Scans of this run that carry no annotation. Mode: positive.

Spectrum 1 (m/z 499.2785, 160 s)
133.0846 | 10
155.0670 | 16
177.1122 | 8
195.1223 | 13
261.1253 | 8
265.1386 | 10
267.1579 | 18
287.1522 | 9
305.1580 | 8
349.1859 | 9
393.2081 | 9
455.2466 | 8
497.2351 | 100
499.2713 | 65

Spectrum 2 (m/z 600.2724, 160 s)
129.0698 | 7
131.0832 | 10
144.0561 | 8
159.0797 | 9
187.0733 | 11
198.0687 | 7
203.0683 | 7
249.1106 | 100
250.1153 | 27
251.1244 | 12
267.1205 | 46
268.1252 | 14
269.1245 | 9
365.1307 | 13

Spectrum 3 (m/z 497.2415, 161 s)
111.0426 | 33
120.0771 | 32
155.0728 | 50
167.0695 | 33
181.0457 | 39
267.1545 | 92
279.1351 | 50
297.1448 | 42
298.1479 | 78
324.1712 | 38
329.1046 | 36
408.0950 | 33
455.2740 | 38
495.2343 | 100

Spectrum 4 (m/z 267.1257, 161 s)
115.0522 | 8
131.0509 | 9
141.0679 | 8
144.0507 | 6
159.0802 | 10
187.0735 | 7
189.0890 | 6
199.0717 | 7
203.0730 | 7
231.0956 | 6
237.1074 | 7
249.1111 | 100
250.1146 | 24
265.1397 | 8

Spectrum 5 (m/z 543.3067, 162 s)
99.0440 | 15
125.0616 | 12
133.0846 | 12
177.1112 | 16
181.0505 | 15
199.0963 | 12
249.1147 | 12
261.1312 | 16
262.1339 | 11
265.1613 | 11
305.1601 | 28
323.1672 | 14
541.1926 | 11
543.2999 | 100

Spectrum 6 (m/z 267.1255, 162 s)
115.0537 | 14
128.0615 | 14
129.0685 | 7
144.0521 | 6
145.0641 | 7
155.0571 | 6
159.0805 | 7
187.0746 | 11
188.0795 | 5
219.1012 | 7
221.1120 | 6
249.1112 | 100
250.1131 | 23
265.1424 | 6

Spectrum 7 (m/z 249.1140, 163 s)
115.0521 | 17
128.0606 | 8
131.0851 | 6
140.0541 | 7
141.0674 | 11
157.0524 | 6
159.0811 | 9
161.0524 | 7
187.0736 | 6
202.1327 | 6
219.0992 | 9
220.1202 | 6
221.1153 | 10
249.1104 | 100

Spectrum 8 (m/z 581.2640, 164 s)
106.0653 | 8
129.1048 | 8
167.0677 | 16
176.0451 | 9
193.1224 | 8
259.0920 | 9
267.1186 | 11
309.1575 | 8
365.1295 | 10
417.1546 | 27
488.7551 | 8
567.3026 | 9
579.2646 | 12
581.2580 | 100

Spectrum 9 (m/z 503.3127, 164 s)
131.0680 | 8
133.0849 | 100
175.0960 | 5
177.1108 | 63
178.1146 | 5
221.1376 | 22
265.1627 | 8
283.1749 | 5
309.1873 | 9
310.1959 | 5
353.2106 | 8
371.2264 | 9
459.2789 | 14
460.2747 | 5

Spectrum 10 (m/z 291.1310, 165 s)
126.0404 | 14
142.0351 | 8
161.0611 | 10
163.0264 | 7
177.0569 | 6
186.0925 | 6
207.0544 | 8
219.0920 | 7
225.0885 | 8
263.1497 | 7
278.0884 | 6
283.1445 | 7
289.1403 | 7
291.1277 | 100

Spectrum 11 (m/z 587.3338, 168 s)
133.0845 | 23
155.0718 | 14
173.0795 | 9
177.1101 | 24
221.1367 | 10
261.1309 | 23
265.1620 | 10
287.1433 | 12
305.1581 | 17
481.2584 | 10
541.2579 | 13
543.3032 | 13
585.6311 | 13
587.3259 | 100

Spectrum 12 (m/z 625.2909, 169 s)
137.0593 | 10
178.9986 | 6
197.0792 | 12
225.0588 | 6
265.1077 | 6
285.1010 | 6
307.1557 | 6
322.1270 | 6
513.2767 | 7
531.1324 | 6
611.3408 | 7
621.6083 | 6
623.2573 | 9
625.2834 | 100

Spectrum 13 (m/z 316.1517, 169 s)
100.0494 | 4
105.0331 | 9
138.0659 | 4
149.0583 | 23
150.0606 | 5
177.0556 | 10
197.1065 | 6
208.0954 | 7
252.1238 | 5
301.1555 | 5
305.1581 | 13
314.1013 | 6
314.1396 | 6
316.1481 | 100

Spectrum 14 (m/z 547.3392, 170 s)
131.0704 | 8
133.0849 | 100
134.0886 | 7
175.0956 | 7
177.1106 | 61
219.1210 | 9
221.1383 | 33
265.1630 | 14
309.1891 | 16
353.2149 | 7
397.2428 | 8
415.2487 | 7
460.2751 | 9
503.3056 | 13

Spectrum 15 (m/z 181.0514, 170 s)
92.0258 | 5
95.0109 | 8
98.9309 | 5
108.0183 | 5
110.0362 | 7
123.0058 | 6
123.0472 | 5
137.0237 | 5
139.0324 | 5
153.0540 | 14
155.1157 | 6
163.0720 | 5
172.0712 | 5
181.0490 | 100

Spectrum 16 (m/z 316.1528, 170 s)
137.0562 | 13
149.0588 | 52
150.0605 | 15
151.0387 | 15
164.0713 | 17
177.0535 | 13
208.0978 | 11
285.1547 | 11
296.0870 | 14
297.1511 | 16
305.1601 | 20
314.1445 | 16
314.3104 | 13
316.1495 | 100

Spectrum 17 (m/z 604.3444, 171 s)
99.0448 | 5
111.0429 | 6
133.0873 | 7
135.0388 | 5
137.0586 | 6
250.1194 | 5
287.1539 | 5
305.1548 | 5
481.2663 | 5
543.2835 | 5
587.3286 | 100
588.3330 | 41
589.3376 | 6
590.3366 | 6

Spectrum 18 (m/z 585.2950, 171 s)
111.0445 | 3
155.0710 | 9
199.0983 | 3
221.1401 | 4
256.0831 | 3
261.1293 | 4
323.1434 | 3
347.1967 | 3
349.1850 | 8
477.5547 | 3
499.2814 | 3
531.2655 | 5
583.2756 | 6
585.2878 | 100

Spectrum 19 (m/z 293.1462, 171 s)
161.0620 | 5
188.0983 | 5
189.0408 | 6
197.1048 | 5
207.0524 | 4
210.1170 | 7
221.1369 | 4
233.0672 | 5
251.0793 | 6
274.1678 | 5
277.0936 | 7
285.1593 | 7
286.1494 | 5
293.1423 | 100

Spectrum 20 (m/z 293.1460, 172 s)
133.0839 | 4
166.0876 | 4
177.1085 | 4
189.0428 | 5
233.0688 | 7
234.0743 | 3
239.1662 | 3
249.1203 | 3
257.1741 | 3
274.1685 | 17
277.0944 | 3
285.1583 | 18
286.1550 | 4
293.1420 | 100

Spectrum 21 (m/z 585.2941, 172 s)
133.0857 | 10
157.0731 | 8
249.1064 | 8
277.0946 | 8
293.1445 | 11
305.1581 | 9
343.1336 | 7
394.2144 | 7
413.1433 | 6
429.0374 | 7
492.9661 | 7
551.1484 | 7
583.2824 | 18
585.2877 | 100

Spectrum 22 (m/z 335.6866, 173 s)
133.0844 | 11
208.1019 | 16
219.1255 | 10
230.1128 | 16
234.0773 | 9
274.1303 | 16
299.1477 | 9
316.1820 | 20
316.6792 | 21
317.1774 | 11
324.6894 | 10
327.1705 | 100
327.6746 | 18
328.1759 | 16

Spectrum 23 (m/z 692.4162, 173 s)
110.0747 | 8
133.0982 | 13
156.0755 | 9
173.0820 | 8
275.1618 | 8
353.2052 | 8
377.0986 | 8
457.1104 | 8
623.7614 | 10
675.3781 | 46
676.3773 | 19
678.3850 | 13
690.3376 | 9
692.4066 | 100

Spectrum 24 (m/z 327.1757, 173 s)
177.1144 | 14
217.1095 | 15
230.1130 | 12
252.1236 | 14
263.1463 | 13
267.2676 | 32
268.2709 | 14
285.2753 | 100
286.2804 | 26
303.1391 | 12
303.2869 | 18
305.1605 | 14
316.1812 | 23
316.6785 | 14

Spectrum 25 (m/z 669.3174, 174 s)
94.0760 | 5
181.0472 | 5
208.0662 | 5
209.0625 | 5
241.0855 | 5
323.1519 | 5
325.1923 | 7
411.2500 | 5
421.1914 | 5
455.2080 | 5
460.0097 | 5
532.5538 | 6
667.3239 | 9
669.3091 | 100

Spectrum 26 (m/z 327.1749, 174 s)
133.0851 | 24
134.0871 | 9
163.1320 | 100
164.1356 | 8
208.0993 | 16
219.1248 | 15
230.1147 | 17
252.1258 | 13
267.2668 | 16
285.2780 | 39
286.2845 | 12
305.1553 | 16
316.1769 | 37
316.6808 | 22

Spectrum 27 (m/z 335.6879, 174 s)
133.0854 | 43
139.0488 | 15
183.0779 | 14
189.0447 | 13
230.1153 | 15
233.0710 | 14
252.1258 | 19
263.1464 | 14
274.1375 | 14
316.1814 | 38
316.6833 | 14
324.6943 | 16
327.1705 | 100
327.6690 | 23

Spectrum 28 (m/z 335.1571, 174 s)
99.0409 | 7
100.9904 | 10
111.0433 | 7
133.0848 | 7
177.1113 | 7
185.1116 | 7
207.0601 | 7
217.0994 | 10
230.1140 | 6
259.1240 | 7
261.1346 | 8
287.1423 | 7
305.1536 | 7
335.1522 | 100

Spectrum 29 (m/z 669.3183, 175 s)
114.0524 | 88
135.0757 | 84
181.0552 | 84
243.1489 | 80
254.1712 | 80
301.1005 | 88
338.2821 | 92
376.1032 | 96
413.1633 | 100
449.2678 | 88
520.2198 | 100
599.4927 | 88
609.3171 | 88
665.7529 | 84

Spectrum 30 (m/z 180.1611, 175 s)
95.0252 | 6
101.0974 | 10
107.0695 | 61
108.0744 | 6
113.0353 | 12
126.0441 | 6
127.0065 | 6
138.0333 | 7
145.0183 | 8
145.1207 | 7
154.0733 | 36
163.0222 | 7
163.1326 | 100
164.1351 | 16

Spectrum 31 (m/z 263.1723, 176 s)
100.9883 | 5
131.0374 | 7
157.0583 | 6
182.1048 | 100
183.1061 | 8
201.0817 | 9
209.1504 | 7
219.0898 | 11
227.1640 | 24
232.0348 | 7
234.1839 | 5
235.0612 | 7
237.0974 | 6
261.1096 | 6

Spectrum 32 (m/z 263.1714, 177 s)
108.0526 | 8
123.0496 | 8
126.0449 | 16
132.9584 | 8
133.1006 | 12
157.0536 | 9
182.1052 | 100
198.9822 | 8
214.1178 | 8
217.0545 | 11
219.0961 | 9
227.1637 | 22
235.0598 | 24
243.1188 | 31

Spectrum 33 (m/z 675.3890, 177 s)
99.0429 | 36
111.0426 | 23
133.0866 | 58
155.0684 | 38
177.1107 | 61
261.1298 | 38
265.1607 | 27
266.1608 | 23
287.1479 | 27
305.1577 | 100
309.1879 | 35
331.1737 | 35
349.1830 | 32
393.2094 | 62

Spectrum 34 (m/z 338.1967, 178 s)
111.0432 | 26
133.0852 | 86
175.0961 | 25
177.1096 | 25
197.1091 | 49
217.1067 | 21
219.1225 | 29
241.1338 | 29
263.1474 | 35
285.1553 | 20
305.1587 | 34
307.1759 | 25
316.1757 | 37
338.1939 | 100

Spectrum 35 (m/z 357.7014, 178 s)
133.0836 | 8
177.1112 | 7
208.1008 | 8
230.1109 | 10
252.1251 | 9
274.1387 | 8
338.1910 | 43
338.6939 | 17
339.1953 | 7
346.7050 | 15
347.2067 | 7
349.1832 | 100
349.6841 | 39
350.1853 | 11

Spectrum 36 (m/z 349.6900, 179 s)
111.0418 | 10
133.0843 | 33
185.1133 | 100
186.0855 | 13
186.1160 | 20
208.0997 | 17
230.1140 | 20
252.1248 | 20
274.1406 | 9
338.1949 | 10
338.6944 | 44
339.1936 | 18
347.1679 | 14
349.6848 | 30

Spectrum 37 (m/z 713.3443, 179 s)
155.0984 | 4
256.1021 | 4
262.1573 | 4
263.0819 | 4
272.1034 | 4
317.0552 | 4
368.1720 | 4
415.9242 | 5
477.2767 | 4
580.2034 | 4
598.3544 | 4
653.3331 | 6
659.7852 | 4
713.3347 | 100

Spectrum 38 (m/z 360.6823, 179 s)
105.0333 | 19
133.0851 | 27
151.0341 | 12
163.0764 | 17
185.1147 | 13
241.1366 | 22
253.1250 | 14
303.1486 | 13
349.1837 | 36
349.6843 | 100
350.1824 | 39
350.6883 | 18
357.6691 | 13
358.6967 | 22

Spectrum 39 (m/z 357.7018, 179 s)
133.0858 | 6
163.0750 | 10
230.1151 | 8
233.0698 | 6
252.1264 | 11
274.1400 | 6
338.1915 | 29
338.6963 | 16
339.1979 | 6
346.7066 | 12
347.2112 | 8
349.1844 | 100
349.6859 | 23
350.1839 | 13

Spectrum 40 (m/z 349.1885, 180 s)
99.0438 | 6
133.0839 | 7
185.1142 | 100
186.1162 | 11
197.1059 | 8
208.0993 | 5
219.1232 | 7
241.1322 | 7
252.1242 | 6
274.1463 | 5
303.1384 | 5
338.1926 | 26
338.6967 | 15
346.7035 | 7

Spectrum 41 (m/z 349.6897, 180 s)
133.0831 | 9
185.1135 | 100
186.1184 | 23
187.1235 | 10
208.0983 | 9
230.1066 | 10
252.1272 | 16
258.8684 | 6
272.1333 | 6
327.1729 | 8
338.6907 | 15
339.1931 | 11
347.2062 | 9
348.1634 | 19

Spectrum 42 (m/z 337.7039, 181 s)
133.0854 | 17
177.1118 | 6
188.1018 | 14
199.1230 | 6
210.1159 | 12
232.1284 | 10
254.1424 | 6
276.1544 | 6
318.1945 | 26
318.6945 | 12
326.7086 | 6
329.1870 | 100
329.6875 | 24
330.1900 | 8

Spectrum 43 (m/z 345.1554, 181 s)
105.0323 | 14
111.0470 | 9
163.0726 | 40
164.0732 | 10
181.0502 | 8
185.1147 | 100
186.1188 | 23
191.0332 | 15
225.1307 | 8
235.0855 | 8
285.1617 | 8
311.1845 | 12
343.1796 | 12
345.1521 | 36

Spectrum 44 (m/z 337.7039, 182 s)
133.0855 | 22
177.1108 | 10
196.0806 | 7
210.1144 | 17
221.1401 | 8
232.1305 | 12
254.1419 | 6
276.1620 | 6
318.1933 | 23
318.6955 | 17
329.1841 | 100
329.6884 | 31
330.1871 | 11
330.6911 | 6

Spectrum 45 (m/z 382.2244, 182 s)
133.0851 | 13
177.1104 | 8
219.1210 | 9
241.1346 | 8
261.1278 | 7
263.1476 | 8
349.1873 | 7
371.1971 | 100
371.6985 | 44
372.1992 | 18
379.1750 | 7
379.6806 | 14
379.7079 | 7
380.2073 | 9

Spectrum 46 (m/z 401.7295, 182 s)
167.0701 | 18
217.0841 | 37
271.0940 | 14
315.0878 | 18
331.1757 | 16
351.1222 | 16
382.2181 | 39
382.7212 | 17
383.1457 | 44
390.7353 | 21
391.2374 | 35
391.7420 | 27
393.2079 | 100
393.7116 | 51

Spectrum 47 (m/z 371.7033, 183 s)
133.0849 | 49
177.1117 | 17
208.0991 | 32
230.1125 | 41
252.1259 | 46
274.1394 | 31
296.1523 | 20
305.1542 | 15
347.1638 | 22
349.1839 | 19
360.2042 | 30
360.7069 | 100
361.2087 | 40
369.2202 | 17

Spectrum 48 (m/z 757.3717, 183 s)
106.0715 | 70
110.0310 | 100
145.0459 | 73
185.1147 | 77
195.0252 | 70
223.1154 | 77
306.1446 | 90
397.1845 | 70
568.5582 | 73
578.2415 | 77
601.6952 | 77
626.6847 | 73
745.4023 | 83
752.8627 | 80

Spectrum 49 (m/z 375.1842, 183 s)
133.0839 | 100
175.0935 | 17
177.1112 | 39
188.1012 | 20
197.1084 | 38
219.1214 | 62
241.1346 | 34
243.1189 | 22
263.1462 | 35
305.1548 | 23
307.1762 | 19
327.1979 | 20
360.2021 | 75
360.7052 | 21

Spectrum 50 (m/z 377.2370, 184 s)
125.0957 | 17
133.0854 | 20
171.1005 | 46
189.1108 | 73
248.1368 | 75
252.1234 | 15
274.1378 | 12
360.2043 | 88
360.7077 | 45
361.2059 | 11
368.7188 | 79
369.2207 | 20
371.1967 | 100
371.6988 | 33

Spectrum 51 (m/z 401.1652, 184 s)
167.0694 | 10
173.0684 | 12
195.0661 | 9
211.0915 | 100
212.0974 | 11
217.0846 | 16
272.1498 | 11
277.0878 | 7
330.1099 | 10
331.1081 | 13
351.1176 | 12
383.1494 | 10
399.1917 | 10
401.1672 | 15

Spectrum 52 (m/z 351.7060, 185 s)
133.0852 | 100
134.0903 | 30
144.0752 | 44
166.0895 | 83
177.1108 | 61
188.1015 | 93
199.1221 | 20
210.1167 | 79
232.1267 | 69
254.1419 | 51
340.2129 | 31
340.7102 | 90
341.2112 | 42
351.7010 | 63

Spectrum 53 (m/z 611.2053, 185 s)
129.0527 | 7
147.0656 | 9
153.0169 | 23
177.0528 | 23
281.0612 | 6
303.0849 | 100
304.0872 | 17
305.0879 | 5
345.0950 | 9
413.1184 | 9
431.1337 | 6
449.1406 | 14
465.1373 | 22
466.1422 | 4

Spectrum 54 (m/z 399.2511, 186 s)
133.0848 | 10
252.1257 | 4
274.1389 | 5
296.1519 | 3
349.1813 | 4
382.2188 | 38
382.7200 | 20
383.2227 | 6
390.7323 | 56
391.2316 | 26
391.7310 | 6
393.2104 | 100
393.7111 | 22
394.2110 | 4

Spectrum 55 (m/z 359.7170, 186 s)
133.0853 | 30
155.0985 | 12
163.0758 | 26
175.0968 | 12
177.1103 | 13
199.1245 | 14
221.1399 | 15
232.1295 | 20
329.1808 | 11
340.2073 | 30
340.7078 | 24
348.7232 | 15
351.2009 | 100
351.7028 | 33

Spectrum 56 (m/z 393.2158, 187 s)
133.0854 | 41
177.1106 | 16
230.1131 | 21
241.1342 | 18
252.1262 | 17
263.1483 | 20
274.1386 | 23
285.1608 | 14
296.1523 | 12
382.2197 | 100
382.7201 | 81
383.2213 | 24
390.7306 | 42
391.2332 | 27

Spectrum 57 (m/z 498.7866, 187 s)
133.0868 | 12
287.1506 | 25
393.2088 | 13
479.2733 | 13
479.7791 | 14
480.2763 | 12
487.7916 | 42
488.2898 | 34
490.2667 | 100
490.7683 | 36
491.2700 | 21
496.3045 | 12
496.8078 | 17
497.1597 | 14

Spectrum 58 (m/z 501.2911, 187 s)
111.0438 | 19
131.0480 | 23
133.0852 | 21
153.0552 | 15
177.1123 | 16
287.1411 | 18
490.2702 | 100
490.7705 | 63
491.2683 | 27
498.2529 | 54
498.7822 | 23
499.1454 | 21
499.2532 | 33
499.7882 | 19

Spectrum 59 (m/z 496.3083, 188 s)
107.0482 | 14
137.0571 | 13
281.1473 | 17
299.1660 | 16
317.1715 | 33
476.2424 | 15
479.2736 | 52
479.7763 | 22
480.2854 | 24
487.7908 | 100
488.2912 | 28
490.2678 | 80
490.7686 | 45
496.3036 | 33

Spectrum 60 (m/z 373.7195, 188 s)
133.0847 | 68
144.0758 | 30
166.0885 | 53
177.1120 | 43
188.1019 | 84
199.1230 | 28
210.1145 | 83
221.1364 | 27
232.1273 | 61
254.1419 | 33
362.2198 | 51
362.7224 | 100
363.2230 | 36
371.2350 | 34

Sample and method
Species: Homo sapiens
MS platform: maXis
Material: skin swab
Title: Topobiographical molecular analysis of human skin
